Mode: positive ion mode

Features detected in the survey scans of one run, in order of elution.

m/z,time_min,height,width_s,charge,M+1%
546.492,17.73,5.1e1,9,-,-
661.641,17.73,4.7e1,9,-,-
698.643,17.73,3.8e1,5,-,-
598.626,17.73,3.4e1,4,-,-
497.479,17.73,2.8e1,5,-,-
543.459,17.73,2.5e1,3,-,-
803.784,17.73,1.9e1,5,-,-
719.700,17.73,1.8e1,4,-,-
1008.774,17.73,1.6e1,4,-,-
498.504,17.74,4.2e1,8,-,-
523.500,17.74,4.0e1,5,-,-
545.477,17.74,3.3e1,4,-,-
571.588,17.74,2.2e1,6,-,-
149.929,17.74,1.7e1,4,-,-
818.789,17.74,1.6e1,4,-,-
567.562,17.75,6.4e1,11,-,-
601.538,17.75,5.9e1,5,-,-
716.702,17.75,5.1e1,5,-,-
685.443,17.75,3.5e1,5,-,-
531.450,17.75,3.1e1,4,-,-
726.685,17.75,2.6e1,6,-,-
691.714,17.75,2.1e1,4,-,-
727.674,17.75,2.0e1,5,-,-
341.266,17.75,1.9e1,3,-,-
637.512,17.75,1.6e1,3,-,-
449.380,17.75,1.3e1,4,-,-
623.638,17.76,6.6e1,5,-,-
663.650,17.76,5.2e1,3,-,-
539.526,17.76,5.2e1,7,-,-
129.990,17.76,3.1e1,5,-,-
529.440,17.76,1.7e1,3,-,-
567.869,17.76,1.5e1,5,-,-
526.535,17.77,6.4e1,9,-,-
510.508,17.77,6.4e1,4,-,-
672.644,17.77,6.1e1,3,-,-
631.594,17.77,5.6e1,7,-,-
546.502,17.77,5.5e1,9,-,-
597.608,17.77,5.1e1,4,-,-
689.668,17.77,3.5e1,11,-,-
482.466,17.77,3.3e1,5,-,-
599.529,17.77,3.3e1,3,-,-
514.534,17.77,2.9e1,9,-,-
747.759,17.77,1.3e1,3,-,-
534.495,17.78,6.6e1,4,-,-
577.538,17.78,6.6e1,3,-,-
656.602,17.78,5.9e1,5,-,-
587.524,17.78,5.1e1,4,-,-
494.469,17.78,4.2e1,5,-,-
732.736,17.78,3.8e1,10,-,-
479.438,17.78,1.6e1,5,-,-
621.607,17.78,7.1e1,7,-,-
591.565,17.78,6.1e1,5,-,-
563.525,17.78,5.9e1,9,-,-
556.576,17.78,3.1e1,3,-,-
684.642,17.79,5.1e1,3,-,-
571.493,17.79,3.8e1,5,-,-
104.504,17.82,4.6e1,3,-,-
420.789,17.83,5.9e1,8,-,-
422.798,17.83,5.0e1,2,-,-
124.960,17.83,4.3e1,5,-,-
408.789,17.83,7.1e1,3,-,-
243.891,17.83,6.9e1,7,-,-
165.985,17.83,5.6e1,4,-,-
354.818,17.83,1.9e1,2,-,-
274.863,17.84,6.5e1,5,-,-
256.897,17.84,4.1e1,4,-,-
153.007,17.84,2.2e1,3,-,-
127.453,17.84,1.8e1,5,-,-
282.910,17.86,7.1e1,4,-,-
328.897,17.86,3.6e1,4,-,-
158.006,17.86,3.1e1,6,-,-
195.998,17.86,2.4e1,4,-,-
163.991,17.87,3.8e1,6,-,-
109.020,17.87,2.3e1,9,-,-
245.863,17.87,1.9e1,4,-,-
213.892,17.88,6.8e1,6,-,-
214.890,17.88,2.2e1,5,-,-
180.987,17.89,3.1e1,8,-,-
253.839,17.89,2.8e1,3,-,-
100.010,17.89,1.3e1,11,-,-
294.860,17.89,6.4e1,3,-,-
139.922,17.89,2.0e1,5,-,-
175.952,17.89,1.9e1,4,-,-
201.975,17.90,4.5e1,3,-,-
153.982,17.90,3.8e1,5,-,-
370.836,17.90,2.6e1,4,-,-
110.520,17.91,5.1e1,14,-,-
512.826,17.91,3.0e1,5,-,-
148.471,17.91,1.2e1,4,-,-
363.789,17.92,4.7e1,5,-,-
160.967,17.92,2.3e1,4,-,-
375.791,17.92,1.8e1,4,-,-
217.861,17.92,1.4e1,4,-,-
115.965,17.93,4.7e1,6,-,-
256.892,17.93,4.2e1,4,-,-
525.711,17.93,2.0e1,4,-,-
171.995,17.94,7.0e1,4,-,-
414.741,17.94,5.9e1,4,-,-
117.935,17.94,3.0e1,6,-,-
103.954,17.94,1.7e1,4,-,-
153.951,17.95,3.0e1,3,-,-
127.456,17.95,2.0e1,5,-,-
332.881,17.95,1.8e1,4,-,-
531.754,17.95,1.7e1,6,-,-
133.971,17.96,2.5e1,10,-,-
152.998,17.96,2.3e1,6,-,-
117.959,17.96,1.6e1,5,-,-
186.421,17.96,1.5e1,7,-,-
141.005,17.96,1.2e1,6,-,-
210.921,17.97,6.1e1,5,-,-
134.474,17.97,1.9e1,6,-,-
457.768,17.97,1.7e1,5,-,-
100.506,17.97,1.7e1,6,-,-
556.703,17.97,1.4e1,3,-,-
684.600,17.97,1.2e1,4,-,-
305.870,17.98,6.2e1,3,-,-
386.828,17.98,5.9e1,6,-,-
122.968,17.98,1.3e1,7,-,-
249.388,17.99,3.1e1,4,-,-
185.915,17.99,2.1e1,6,-,-
136.462,17.99,1.8e1,11,-,-
191.931,17.99,1.5e1,3,-,-
236.948,18.00,3.9e1,8,-,-
562.669,18.00,1.8e1,4,-,-
105.960,18.00,1.4e1,3,-,-
491.726,18.00,1.3e1,7,-,-
146.980,18.00,3.0e1,6,-,-
125.468,18.00,2.6e1,7,-,-
486.778,18.00,2.4e1,4,-,-
563.673,18.00,1.4e1,7,-,-
293.851,18.02,6.1e1,6,-,-
112.015,18.02,3.3e1,9,-,-
538.708,18.02,1.3e1,4,-,-
131.976,18.03,2.2e1,12,-,-
103.956,18.03,1.6e1,8,-,-
293.846,18.04,7.0e1,9,-,-
125.472,18.04,2.2e1,5,-,-
608.661,18.04,1.1e1,6,-,-
152.992,18.05,1.7e1,3,-,-
166.448,18.05,1.5e1,7,-,-
165.447,18.05,6.2e1,14,-,-
125.969,18.05,2.0e1,4,-,-
350.862,18.05,1.6e1,4,-,-
171.994,18.06,5.2e1,8,-,-
310.854,18.06,5.1e1,4,-,-
415.753,18.06,3.1e1,4,-,-
138.976,18.06,2.2e1,5,-,-
275.887,18.07,3.5e1,6,-,-
115.968,18.08,4.6e1,6,-,-
456.760,18.08,1.2e1,5,-,-
117.933,18.09,1.9e1,3,-,-
306.875,18.09,1.6e1,6,-,-
109.022,18.09,1.1e1,4,-,-
338.842,18.10,5.9e1,10,-,-
143.962,18.10,4.3e1,9,-,-
439.781,18.10,1.6e1,3,-,-
195.921,18.10,1.6e1,4,-,-
247.865,18.10,1.5e1,6,-,-
127.457,18.10,1.3e1,4,-,-
225.894,18.10,1.3e1,6,-,-
142.962,18.11,7.1e1,8,-,-
126.962,18.13,2.3e1,7,-,-
151.953,18.13,1.9e1,7,-,-
386.822,18.14,2.6e1,6,-,-
287.894,18.15,4.5e1,4,-,-
310.845,18.15,4.4e1,2,-,-
145.933,18.15,3.5e1,5,-,-
241.884,18.15,2.4e1,10,-,-
144.937,18.15,2.0e1,3,-,-
140.997,18.15,1.4e1,3,-,-
408.785,18.16,3.9e1,8,-,-
304.893,18.16,1.7e1,7,-,-
363.802,18.17,2.0e1,4,-,-
176.975,18.17,1.3e1,11,-,-
144.933,18.18,1.5e1,4,-,-
115.967,18.20,3.3e1,5,-,-
139.964,18.21,6.1e1,11,-,-
125.964,18.21,1.4e1,12,-,-
186.956,18.22,6.8e1,3,-,-
144.977,18.22,2.0e1,4,-,-
256.897,18.23,1.5e1,4,-,-
490.732,18.23,1.1e1,3,-,-
143.959,18.24,4.1e1,8,-,-
246.865,18.25,6.6e1,8,-,-
156.972,18.26,1.8e1,4,-,-
186.959,18.27,5.8e1,5,-,-
145.928,18.27,3.4e1,7,-,-
193.918,18.28,6.1e1,8,-,-
275.893,18.28,1.9e1,4,-,-
126.965,18.28,1.2e1,5,-,-
235.875,18.29,1.2e1,6,-,-
144.934,18.33,1.3e1,6,-,-
143.960,18.33,3.6e1,11,-,-
263.862,18.34,3.4e1,5,-,-
115.970,18.34,2.6e1,5,-,-
146.935,18.34,1.5e1,8,-,-
140.957,18.34,1.3e1,3,-,-
159.971,18.36,4.6e1,8,-,-
275.884,18.38,1.6e1,4,-,-
334.867,18.38,1.5e1,6,-,-
363.800,18.38,1.7e1,5,-,-
338.843,18.39,2.8e1,3,-,-
293.853,18.40,2.0e1,3,-,-
139.967,18.43,3.7e1,7,-,-
246.864,18.43,3.2e1,4,-,-
241.883,18.43,2.0e1,6,-,-
149.950,18.43,1.5e1,5,-,-
234.944,18.43,2.1e1,5,-,-
186.953,18.44,4.9e1,4,-,-
408.785,18.47,1.8e1,5,-,-
115.971,18.48,1.7e1,3,-,-
155.000,18.48,1.2e1,6,-,-
276.896,18.48,1.1e1,4,-,-
414.749,18.49,2.2e1,4,-,-
117.935,18.49,3.7e1,12,-,-
258.891,18.51,4.3e1,11,-,-
145.931,18.51,3.7e1,4,-,-
135.945,18.51,2.3e1,12,-,-
142.963,18.53,3.9e1,7,-,-
154.991,18.54,2.1e1,4,-,-
453.796,18.54,1.1e1,7,-,-
246.865,18.54,2.6e1,10,-,-
107.952,18.55,1.7e1,4,-,-
114.967,18.59,2.3e1,7,-,-
135.944,18.60,3.7e1,7,1,5
139.965,18.60,3.2e1,6,-,-
146.936,18.61,2.2e1,8,-,-
128.954,18.67,5.1e1,2,-,-
143.961,18.67,4.5e1,19,-,-
100.933,18.67,2.2e1,6,-,-
186.954,18.68,4.1e1,13,-,-
241.892,18.68,1.6e1,3,-,-
118.943,18.69,6.4e1,39,-,-
142.961,18.71,3.2e1,12,-,-
159.967,18.71,2.4e1,3,-,-
114.971,18.71,1.9e1,3,-,-
193.925,18.71,2.0e1,8,-,-
100.930,18.72,1.4e1,4,-,-
186.958,18.76,2.6e1,6,-,-
114.962,18.76,1.6e1,3,-,-
142.957,18.78,2.4e1,5,-,-
107.952,18.78,2.2e1,13,-,-
128.951,18.83,4.4e1,20,-,-
186.954,18.83,2.6e1,3,-,-
193.919,18.84,2.0e1,10,-,-
195.915,18.84,1.5e1,3,-,-
163.935,18.87,1.5e1,13,-,-
154.977,18.87,1.3e1,6,-,-
145.935,18.88,5.0e1,5,-,-
182.974,18.89,2.3e1,4,-,-
100.931,18.93,2.0e1,6,-,-
146.940,18.93,3.0e1,10,-,-
143.957,18.94,3.3e1,4,-,-
130.970,18.98,4.2e1,5,-,-
107.953,18.98,2.5e1,7,-,-
146.937,19.00,2.3e1,16,-,-
130.967,19.01,4.6e1,23,-,-
258.884,19.03,2.5e1,4,-,-
135.946,19.04,3.9e1,37,-,-
263.863,19.05,1.4e1,5,-,-
118.941,19.06,4.8e1,4,-,-
163.942,19.06,2.4e1,5,-,-
128.952,19.07,4.5e1,19,-,-
143.957,19.08,3.1e1,6,-,-
114.967,19.10,1.4e1,5,-,-
118.944,19.11,6.0e1,22,-,-
145.931,19.13,4.6e1,3,-,-
163.945,19.13,1.7e1,3,-,-
142.958,19.14,1.5e1,7,-,-
130.969,19.15,3.8e1,6,-,-
143.959,19.15,2.9e1,12,-,-
107.952,19.15,2.2e1,9,-,-
163.938,19.18,1.8e1,5,-,-
117.936,19.22,4.5e1,55,-,-
107.949,19.23,2.3e1,7,-,-
163.094,19.23,1.2e1,11,-,-
163.941,19.25,1.8e1,7,-,-
159.970,19.26,1.3e1,4,-,-
182.967,19.26,1.1e1,5,-,-
142.962,19.26,1.1e1,3,-,-
146.939,19.29,1.6e1,3,-,-
100.931,19.30,1.2e1,12,-,-
118.942,19.31,5.0e1,10,-,-
107.951,19.31,2.1e1,9,-,-
135.948,19.32,4.1e1,6,-,-
186.958,19.33,2.9e1,8,-,-
195.910,19.37,1.2e1,7,-,-
143.962,19.38,3.7e1,4,-,-
163.944,19.39,1.7e1,5,-,-
142.962,19.42,1.7e1,6,-,-
